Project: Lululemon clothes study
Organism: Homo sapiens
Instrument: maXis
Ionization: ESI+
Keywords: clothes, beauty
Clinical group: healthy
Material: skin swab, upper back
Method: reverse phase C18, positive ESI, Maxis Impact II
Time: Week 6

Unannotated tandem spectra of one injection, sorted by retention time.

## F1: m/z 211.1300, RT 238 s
99.046 4
99.084 5
105.034 6
116.029 7
119.080 4
122.100 4
126.062 4
133.101 4
135.121 11
149.061 13
149.080 4
150.059 18
155.104 4
159.077 5
162.136 4
169.034 4
175.149 7
193.085 5
193.160 5
195.132 4
204.088 6
211.130 100

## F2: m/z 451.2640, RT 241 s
121.066 18
125.100 14
192.007 15
208.106 16
216.071 15
223.145 18
245.142 17
251.127 18
260.081 17
261.106 15
262.114 23
279.162 17
290.146 19
323.105 14
335.182 37
349.192 17
369.189 16
374.143 18
432.273 21
449.211 18
449.252 84
451.267 100

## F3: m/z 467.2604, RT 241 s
115.104 25
196.107 22
221.124 20
233.115 21
247.132 21
251.125 78
267.161 23
279.152 25
280.145 20
291.154 26
293.138 41
309.168 26
320.016 22
333.173 20
368.196 25
397.203 22
422.253 21
439.699 30
449.253 26
465.246 44
465.277 62
467.263 100

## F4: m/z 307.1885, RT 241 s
98.093 54
109.064 58
127.081 71
150.054 44
173.011 40
179.104 63
182.094 83
193.154 44
201.041 54
201.131 48
209.149 42
210.161 46
225.116 54
232.077 44
258.040 69
261.149 69
263.122 63
273.162 56
286.092 50
289.196 60
296.146 54
307.186 100

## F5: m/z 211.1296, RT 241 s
99.062 49
105.036 46
110.105 44
135.113 35
137.105 49
149.057 100
165.122 31
175.150 29
182.078 69
195.138 26
199.069 29
211.131 69

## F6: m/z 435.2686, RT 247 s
109.100 12
111.083 10
135.044 10
171.103 9
213.114 9
231.076 9
231.108 10
231.129 9
241.083 14
245.102 12
245.138 18
246.145 10
248.095 10
277.136 9
281.107 11
319.140 9
377.217 16
389.181 11
401.218 11
431.159 11
433.252 19
435.270 100

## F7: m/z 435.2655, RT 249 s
111.081 21
121.101 21
167.070 24
209.148 22
227.125 27
228.128 26
231.076 27
239.122 24
250.041 24
258.139 24
263.174 24
270.175 23
282.905 27
317.140 24
320.123 24
327.130 31
399.150 21
401.224 22
417.257 32
433.221 68
433.251 47
435.269 100

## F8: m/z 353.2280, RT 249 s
109.064 7
109.102 6
115.106 4
123.081 6
156.068 8
163.035 6
201.024 8
205.153 4
267.165 8
270.100 4
277.116 7
281.045 4
281.249 5
282.121 7
285.103 6
287.120 4
303.238 7
315.186 6
335.157 4
337.249 5
351.214 19
353.228 100

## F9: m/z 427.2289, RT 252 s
90.979 18
97.068 20
97.107 15
109.037 21
132.057 14
181.125 16
185.043 14
213.110 19
221.150 16
234.086 16
239.054 19
255.098 16
267.125 15
269.125 15
278.102 15
291.127 19
407.501 17
411.046 17
422.237 19
425.225 30
425.238 31
427.233 100

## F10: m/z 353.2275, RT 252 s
95.084 27
101.060 25
153.126 27
163.038 18
165.058 19
172.088 24
189.120 23
210.112 27
260.049 30
267.091 18
300.974 20
303.144 29
316.917 23
322.114 22
331.137 33
333.180 20
334.257 17
349.151 24
351.178 24
351.223 50
351.260 19
353.232 100

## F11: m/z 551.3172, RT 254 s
155.074 21
165.032 20
231.077 25
239.159 35
261.146 21
265.132 23
305.134 21
305.176 21
321.168 23
346.099 31
349.199 22
381.066 22
404.684 22
410.215 21
429.136 21
435.249 22
467.654 22
493.252 21
526.998 42
549.233 22
549.306 76
551.320 100

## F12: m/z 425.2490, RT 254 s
81.073 59
93.072 57
101.058 75
137.098 59
177.095 63
201.052 65
203.099 69
223.136 51
233.152 73
243.102 63
247.140 59
251.119 49
320.127 47
340.671 69
347.167 69
363.215 47
377.130 47
382.186 67
389.230 55
395.106 53
423.231 100
423.299 51

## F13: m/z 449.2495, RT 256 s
101.062 15
148.147 12
171.101 21
189.115 27
193.140 14
213.168 13
227.127 80
233.079 29
234.079 13
245.139 100
298.158 13
309.162 13
341.179 13
397.222 15
402.148 15
415.237 49
416.237 20
417.671 19
419.084 14
433.274 18
447.232 18
449.246 52

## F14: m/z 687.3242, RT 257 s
209.045 5
223.065 4
227.059 10
228.062 4
245.069 6
255.092 9
263.076 5
265.096 3
273.101 7
274.102 3
283.087 4
291.111 16
292.109 2
301.095 15
302.096 3
319.105 10
415.155 3
453.196 3
471.191 100
472.195 24
473.178 4
687.334 3

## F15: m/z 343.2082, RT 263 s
95.087 18
97.070 17
143.113 13
151.112 13
165.127 15
167.036 13
175.008 14
175.116 14
198.106 18
217.047 16
223.031 15
227.104 20
244.162 13
247.174 17
259.086 18
267.172 12
286.170 16
291.201 16
293.216 18
295.156 17
323.219 13
343.208 100

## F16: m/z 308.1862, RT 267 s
109.079 97
123.121 64
158.977 91
160.078 64
165.923 100
167.067 88
181.098 97
185.124 67
189.109 76
195.099 64
207.143 73
209.157 67
211.184 97
231.049 82
235.117 82
240.139 73
244.987 82
263.076 82
282.168 76
293.179 70
293.206 73
308.182 88

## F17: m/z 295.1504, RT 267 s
81.066 17
83.048 18
107.051 15
109.066 12
147.083 11
161.037 11
165.124 8
178.074 17
183.111 8
200.096 13
208.987 17
212.137 16
226.066 17
229.092 11
231.022 12
235.041 16
251.160 12
258.234 13
269.083 17
277.195 18
283.082 13
295.154 100

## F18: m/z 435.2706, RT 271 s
109.066 9
113.058 9
123.041 9
164.113 9
184.064 8
219.070 9
227.125 10
235.093 13
257.074 10
281.055 8
283.089 9
283.196 9
315.143 11
347.170 11
349.158 9
350.212 10
352.168 9
387.178 9
426.166 10
433.215 12
433.251 20
435.270 100

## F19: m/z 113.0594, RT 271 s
112.063 12
113.060 100

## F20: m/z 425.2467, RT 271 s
97.031 27
171.104 27
210.114 28
217.047 29
221.058 22
257.097 26
273.109 24
291.144 32
303.165 21
331.797 22
335.872 23
351.156 21
373.238 24
375.095 31
387.182 25
398.935 23
401.725 22
407.272 22
420.381 22
423.231 32
423.275 22
425.249 100

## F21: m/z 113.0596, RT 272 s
109.537 19
113.059 100

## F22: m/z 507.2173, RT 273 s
179.072 6
216.112 5
218.092 6
222.051 5
227.176 6
228.902 5
263.115 6
263.138 5
265.103 100
266.105 18
266.154 5
299.190 5
319.083 5
337.187 5
433.213 6
459.289 5
470.284 5
487.251 5
495.174 7
505.238 7
505.287 8
507.218 6

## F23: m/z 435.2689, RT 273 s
99.044 15
99.082 12
109.062 11
113.061 15
220.174 15
237.180 14
239.153 10
241.072 12
247.146 11
249.147 10
259.083 12
263.132 11
333.151 11
333.220 11
383.125 12
405.221 10
411.123 11
417.182 10
418.285 14
431.163 10
433.253 11
435.271 100

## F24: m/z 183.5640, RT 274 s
97.963 18
100.991 26
124.990 76
125.031 22
128.983 24
143.002 27
145.015 20
147.078 26
159.967 50
160.967 19
161.012 28
162.012 20
163.025 18
164.999 21
171.973 26
172.060 100
172.153 39
175.145 20
177.968 20
179.022 64
181.010 21
181.060 32

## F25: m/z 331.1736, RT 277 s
93.076 16
97.064 15
113.039 18
113.060 100
114.066 15
158.117 15
163.078 24
190.047 15
207.071 14
212.163 13
219.052 15
230.109 20
230.874 12
240.216 18
261.207 18
295.188 12
297.182 20
301.098 17
314.253 14
316.056 12
319.183 19
329.172 19

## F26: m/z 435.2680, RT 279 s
105.063 11
107.085 10
137.100 13
198.081 10
213.116 14
227.140 10
235.075 12
259.091 10
313.170 10
319.229 10
337.199 11
369.198 10
370.216 11
383.168 11
385.069 10
408.499 15
415.171 11
416.227 10
419.235 18
427.726 12
433.205 10
435.272 100

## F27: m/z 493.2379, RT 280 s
101.058 12
137.092 13
148.109 11
155.109 13
189.124 11
227.068 12
249.110 28
251.081 11
259.135 12
290.098 12
305.137 15
309.201 12
320.123 13
329.096 12
369.144 12
472.359 13
473.256 12
475.316 13
488.787 15
491.251 20
491.298 17
493.239 100

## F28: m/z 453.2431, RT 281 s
97.029 28
151.041 28
181.087 26
209.119 32
211.108 37
215.141 37
222.099 42
233.079 28
233.100 36
237.069 28
246.101 26
282.168 27
321.082 31
335.182 29
347.203 27
348.158 25
352.168 44
379.159 28
451.173 28
451.222 35
451.266 72
453.244 100

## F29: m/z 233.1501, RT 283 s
137.097 20
151.085 4
217.138 12
233.153 100

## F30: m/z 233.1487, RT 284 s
95.085 53
101.058 49
105.034 42
169.034 47
185.062 20
222.093 67
222.125 40
233.151 100

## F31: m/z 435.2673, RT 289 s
99.042 15
163.111 16
175.134 23
181.117 15
182.061 19
183.062 15
183.108 19
188.114 15
189.117 17
249.097 18
278.178 18
307.162 16
337.117 15
352.710 16
369.871 16
380.210 16
390.271 15
418.244 18
427.252 21
433.226 32
433.257 35
435.273 100

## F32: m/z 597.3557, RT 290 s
123.077 28
167.103 28
181.050 25
227.058 27
267.127 38
283.149 31
291.154 31
295.146 27
307.155 28
311.186 27
334.134 29
361.190 28
367.207 27
393.149 30
409.235 26
454.708 27
517.367 26
527.709 39
576.561 34
594.244 27
595.345 38
597.362 100

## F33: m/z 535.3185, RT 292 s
181.087 22
183.159 20
221.109 22
245.133 20
249.150 20
263.080 20
263.130 20
267.055 23
288.313 23
307.183 23
335.172 20
335.225 36
337.109 25
341.130 22
353.076 22
391.233 22
417.283 27
458.990 22
474.270 22
533.274 55
533.307 100
535.321 73

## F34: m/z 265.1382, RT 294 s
139.072 25
179.144 20
195.082 22
230.163 29
243.049 20
243.139 21
245.055 18
247.139 15
247.171 30
249.144 16
262.086 21
265.142 100

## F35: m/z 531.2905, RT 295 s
141.090 9
174.131 9
200.067 9
207.060 9
225.088 8
233.188 9
245.143 10
277.040 9
277.141 100
278.142 16
335.138 10
365.171 8
386.464 10
391.251 9
394.196 9
417.229 10
434.851 9
494.730 8
507.489 11
515.343 9
529.283 13
531.287 14

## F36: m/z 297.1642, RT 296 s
109.104 29
133.065 27
134.062 25
151.075 19
167.000 33
167.144 21
169.117 19
183.084 22
194.943 28
221.111 29
225.160 32
235.138 24
237.094 25
243.207 27
247.136 19
260.200 23
261.180 23
280.248 21
281.208 26
286.153 26
289.155 25
297.168 100

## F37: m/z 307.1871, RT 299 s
109.100 79
111.120 72
123.081 72
163.073 67
179.102 56
183.062 90
189.109 100
200.104 54
205.156 67
229.164 69
231.201 59
233.133 56
247.089 56
249.113 77
259.173 67
273.188 77
287.110 69
287.178 59
288.178 64
297.148 77
305.172 67
307.189 82

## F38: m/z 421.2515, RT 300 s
84.082 24
99.044 25
109.102 25
113.062 25
149.009 20
157.094 24
172.140 21
213.113 22
231.055 20
234.150 21
319.158 21
322.171 27
325.159 34
335.146 25
335.215 25
346.158 22
390.205 21
398.136 21
419.206 31
419.240 31
419.280 24
421.253 100

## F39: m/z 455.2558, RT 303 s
101.058 24
207.097 20
215.126 18
239.061 29
239.122 20
240.115 25
259.148 20
267.188 22
295.184 25
319.112 23
351.869 22
354.916 20
384.115 19
387.174 24
402.240 18
407.236 29
428.839 20
434.204 20
447.227 20
449.175 23
453.234 18
455.259 100

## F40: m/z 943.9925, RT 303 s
223.091 24
243.080 26
245.146 33
269.015 24
275.088 32
320.013 32
431.222 26
437.168 27
439.098 26
453.075 29
497.130 25
518.999 35
543.281 25
553.321 28
619.255 29
621.026 27
635.316 25
635.381 29
797.839 32
881.719 29
941.930 26
943.996 100

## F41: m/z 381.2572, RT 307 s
94.076 23
101.058 25
122.065 22
125.100 21
210.083 18
235.209 18
263.080 17
271.066 21
275.074 18
287.158 18
301.195 17
307.054 18
330.123 17
332.178 21
335.168 25
347.144 17
360.721 21
363.218 25
364.251 19
373.188 25
379.248 29
381.258 100

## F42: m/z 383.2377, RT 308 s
87.074 8
93.070 10
121.042 10
172.088 7
189.126 8
199.021 7
211.100 8
215.129 10
219.138 8
227.059 9
271.086 7
279.162 10
293.206 7
293.247 8
300.073 9
312.188 10
317.112 7
339.165 9
349.683 8
381.167 10
381.262 44
383.238 100

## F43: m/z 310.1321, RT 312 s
93.074 20
99.046 31
107.038 24
110.075 24
161.134 29
165.091 25
177.124 24
193.065 29
208.136 26
210.137 22
221.097 19
228.932 19
256.940 19
265.171 28
267.048 29
268.091 27
273.185 22
275.197 31
277.209 22
291.194 26
296.842 31
310.135 100

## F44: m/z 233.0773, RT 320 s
93.070 24
153.025 22
179.104 14
191.095 25
201.125 23
209.091 27
216.079 13
217.143 21
218.101 22
223.243 22
233.081 100

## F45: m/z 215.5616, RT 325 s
105.034 100
106.034 16
160.992 10
179.001 28
180.009 13
190.069 18
195.044 23
197.014 13
204.050 34
205.019 12

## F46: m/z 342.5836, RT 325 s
105.033 78
110.107 27
111.078 27
121.064 26
125.098 29
126.102 29
129.130 30
149.059 100
151.114 25
163.076 82
174.121 25
215.033 26
238.999 31
254.209 26
265.014 54
281.042 31
283.024 78
284.030 42
285.003 31
285.025 49
291.140 26
332.682 29

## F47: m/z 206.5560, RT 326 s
104.924 12
105.034 100
106.039 23
140.065 11
160.987 29
176.121 16
192.982 15
197.014 29
197.056 20
198.011 17
204.059 23

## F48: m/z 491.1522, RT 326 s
106.033 13
149.060 22
181.039 14
191.106 12
197.020 13
205.196 11
215.042 16
217.149 12
239.187 12
254.085 13
285.060 11
289.172 12
334.097 100
335.098 22
336.087 11
361.247 13
389.097 26
393.216 12
445.258 11
467.119 16
475.105 26
476.121 18

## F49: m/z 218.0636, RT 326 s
105.034 100
137.016 28
160.993 41
161.128 21
178.994 38
179.032 21
183.999 21
186.819 18
195.045 18
197.014 89
197.065 28
197.210 24
201.004 25
204.059 37
209.065 22
215.021 76
215.082 22

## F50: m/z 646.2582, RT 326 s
143.102 7
149.061 16
149.097 6
167.075 10
176.103 7
226.096 6
259.080 6
265.146 6
315.121 30
332.146 11
334.100 6
337.105 100
337.202 7
338.102 9
364.658 7
369.151 6
469.274 7
491.242 6
531.205 7
532.776 6
627.204 6
644.352 11

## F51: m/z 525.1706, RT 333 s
95.097 12
99.044 14
123.119 11
125.095 11
143.103 12
169.125 14
173.147 11
195.129 10
261.113 13
271.788 13
277.159 10
284.155 11
299.135 11
337.227 11
429.325 12
447.222 11
449.537 11
459.310 11
484.047 13
512.521 12
523.304 11
525.172 100

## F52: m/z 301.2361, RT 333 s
93.065 28
99.984 14
110.109 20
113.071 21
117.054 100
118.061 18
153.155 14
155.975 18
168.078 21
171.005 16
179.990 15
205.079 22
207.034 16
217.143 17
221.153 16
259.112 19
282.168 31
285.210 20
291.126 26
293.093 20
295.023 18
301.235 59

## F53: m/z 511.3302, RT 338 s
115.078 22
181.122 22
183.121 21
199.125 20
223.127 20
225.136 20
228.143 19
252.145 21
267.155 42
281.222 20
313.663 24
340.119 24
351.251 20
367.191 21
388.652 30
437.109 21
437.155 20
449.909 20
459.297 20
499.005 28
509.298 26
511.336 100

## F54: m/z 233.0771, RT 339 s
80.948 22
83.048 17
100.038 10
101.060 23
139.999 20
155.071 21
160.046 22
168.078 19
191.177 15
215.120 22
216.129 19
217.105 20
222.104 23
227.960 10
233.077 100

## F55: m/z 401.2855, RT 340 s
107.087 9
121.098 7
183.103 9
191.070 14
198.014 7
227.055 7
227.149 7
233.118 8
235.132 9
309.232 6
321.210 9
328.179 9
345.095 6
351.211 9
353.361 11
354.200 9
356.211 8
367.164 11
370.181 12
385.232 7
390.657 9
401.286 100

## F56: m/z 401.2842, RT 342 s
160.081 7
185.124 6
199.066 7
217.023 6
217.096 11
227.064 8
249.109 6
255.095 6
282.108 8
297.082 5
297.282 6
317.098 7
320.975 6
324.133 7
341.152 5
345.232 5
365.124 6
377.849 5
399.146 7
399.211 8
399.297 6
401.287 100

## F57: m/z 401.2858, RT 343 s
109.104 7
125.068 7
162.136 8
181.122 7
247.158 7
249.078 7
250.072 6
263.082 7
273.115 8
291.197 6
310.163 8
316.108 8
329.204 8
341.688 9
345.143 6
373.083 8
378.395 8
382.310 9
398.302 9
398.851 8
399.113 7
401.287 100

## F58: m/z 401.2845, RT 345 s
99.082 11
155.128 17
185.013 17
185.091 14
216.111 17
227.082 12
241.044 23
243.167 11
261.148 12
296.101 15
315.684 18
323.129 10
351.681 17
361.152 15
363.191 14
380.218 13
383.280 12
384.252 15
399.173 13
399.218 33
399.303 13
401.286 100

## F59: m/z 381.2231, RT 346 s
83.081 21
113.062 23
133.089 19
161.098 19
193.121 26
219.058 26
230.224 23
232.010 22
237.106 26
250.079 24
272.277 18
287.063 24
291.194 19
316.109 24
339.169 39
340.174 19
365.183 27
365.270 18
369.209 20
379.198 20
379.309 29
381.222 100

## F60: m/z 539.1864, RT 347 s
99.044 7
116.123 9
183.097 8
189.128 7
212.915 8
233.121 8
234.046 8
235.105 7
259.240 8
275.084 7
287.046 8
291.116 7
305.172 7
339.253 7
341.188 7
363.240 6
365.270 7
383.269 7
402.698 8
448.528 6
537.330 9
539.187 100

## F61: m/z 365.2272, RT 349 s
101.052 18
105.067 12
127.110 12
163.147 16
197.101 14
207.045 17
220.159 13
227.055 12
234.074 15
251.119 12
252.098 13
267.120 13
267.214 17
269.151 23
281.165 17
316.109 17
321.267 13
334.188 17
358.210 15
363.210 13
363.254 21
365.230 100

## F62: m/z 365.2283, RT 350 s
123.119 37
135.123 34
175.145 25
200.068 25
211.164 25
219.091 26
250.091 24
251.124 34
262.083 26
263.132 29
268.228 31
270.961 25
277.080 25
287.192 30
290.964 28
313.170 35
320.223 25
328.147 25
347.683 37
351.869 33
363.210 36
365.231 100

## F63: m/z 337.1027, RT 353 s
142.097 83
163.038 44
177.093 64
179.142 61
209.048 67
241.144 100
245.140 69
263.073 53
290.179 47
291.133 39
299.149 64
302.160 33
319.087 58
319.179 44
335.186 83
335.198 72
335.224 42
